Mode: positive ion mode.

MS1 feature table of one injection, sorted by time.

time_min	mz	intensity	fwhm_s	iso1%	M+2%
12.78	408.265	1.0e2	27	-	-
12.78	686.302	4.0e1	4	-	-
12.79	177.054	6.9e1	18	-	-
12.79	504.181	5.5e1	6	-	-
12.79	687.282	3.9e1	9	-	-
12.80	410.276	4.4e1	18	-	-
12.82	142.987	3.7e1	7	-	-
12.82	147.934	1.1e2	100	-	-
12.82	571.471	7.0e1	11	42	35
12.83	391.284	3.6e1	4	-	-
12.85	615.410	4.3e1	14	-	-
12.85	114.958	3.9e1	26	-	-
12.86	186.982	6.5e1	29	-	-
12.86	407.259	3.5e1	7	-	-
12.87	429.242	7.7e1	8	-	-
12.87	637.262	3.9e1	5	-	-
12.88	658.306	5.2e1	4	-	-
12.91	590.424	4.8e1	10	-	-
12.91	634.448	4.8e1	11	-	-
12.93	391.281	4.2e1	14	-	-
12.94	658.296	5.3e1	11	-	-
12.94	141.983	4.2e1	22	-	-
12.94	637.271	4.1e1	17	-	-
12.94	447.255	5.0e1	6	-	-
12.96	657.291	1.4e2	9	-	-
12.96	140.992	9.1e1	5	-	-
12.96	529.363	5.7e1	16	-	-
12.96	689.292	4.2e1	4	-	-
12.97	641.295	5.8e1	12	-	-
12.97	623.287	5.7e1	9	-	-
13.00	409.271	9.0e1	11	-	-
13.00	447.248	4.4e1	10	-	-
13.00	634.445	5.2e1	5	-	-
13.01	177.056	5.9e1	8	-	-
13.01	590.434	4.9e1	4	-	-
13.01	335.262	4.8e1	3	-	-
13.01	674.283	4.4e1	4	-	-
13.02	311.256	3.9e1	23	-	-
13.03	182.962	1.2e2	143	-	-
13.03	572.473	3.7e1	11	-	-
13.04	223.986	4.0e1	10	-	-
13.05	623.296	5.2e1	5	-	-
13.06	245.882	5.8e1	23	-	-
13.06	590.423	4.5e1	3	47	-
13.06	502.374	3.8e1	19	-	-
13.06	100.961	3.8e1	10	-	-
13.06	615.413	4.9e1	5	-	-
13.07	597.403	4.4e1	8	-	-
13.08	140.995	8.8e1	22	-	-
13.08	133.976	5.1e1	15	-	-
13.09	186.981	5.7e1	33	-	-
13.09	671.274	4.9e1	6	-	-
13.09	507.335	4.1e1	5	-	-
13.09	447.256	3.7e1	11	-	-
13.11	689.294	6.5e1	3	-	-
13.12	590.430	5.5e1	8	-	-
13.12	546.403	4.7e1	19	-	-
13.13	658.301	8.1e1	10	-	-
13.14	707.462	4.5e1	9	-	-
13.14	529.379	3.8e1	4	-	-
13.17	243.885	1.2e2	110	20	-
13.18	689.287	7.3e1	4	-	-
13.18	623.272	8.5e1	14	-	-
13.19	353.269	1.2e2	21	-	-
13.19	145.956	7.8e1	33	-	-
13.19	529.370	3.9e1	6	-	-
13.23	186.984	5.6e1	15	-	-
13.23	672.281	6.7e1	6	-	-
13.23	622.270	6.3e1	7	-	-
13.24	145.957	7.6e1	12	-	-
13.24	707.287	3.9e1	5	-	-
13.25	659.286	6.2e1	3	-	-
13.26	637.269	1.1e2	12	-	-
13.26	623.263	8.3e1	5	-	-
13.26	245.880	5.5e1	18	-	-
13.27	621.273	8.9e1	12	-	-
13.27	595.474	4.0e1	18	-	-
13.29	641.289	7.7e1	29	37	-
13.29	659.299	5.0e1	6	-	-
13.29	705.284	6.5e1	11	-	-
13.29	675.283	4.7e1	18	-	-
13.29	409.269	4.1e1	3	-	-
13.30	673.289	1.5e2	30	-	-
13.30	672.285	6.9e1	9	-	-
13.30	707.468	5.2e1	8	-	-
13.31	691.301	5.0e1	7	-	-
13.32	654.268	3.5e1	9	-	-
13.33	641.295	7.8e1	10	-	-
13.33	392.272	6.8e1	11	-	-
13.33	687.272	6.4e1	14	-	-
13.34	613.479	3.7e1	4	-	-
13.35	571.473	9.4e1	35	-	-
13.35	674.296	7.0e1	6	-	-
13.36	139.989	8.2e1	36	-	-
13.36	595.464	4.1e1	6	-	-
13.37	616.420	6.4e1	9	-	-
13.37	141.983	4.1e1	8	-	-
13.37	223.989	3.9e1	23	-	-
13.37	873.441	3.8e1	7	61	-
13.38	616.411	5.5e1	7	-	-
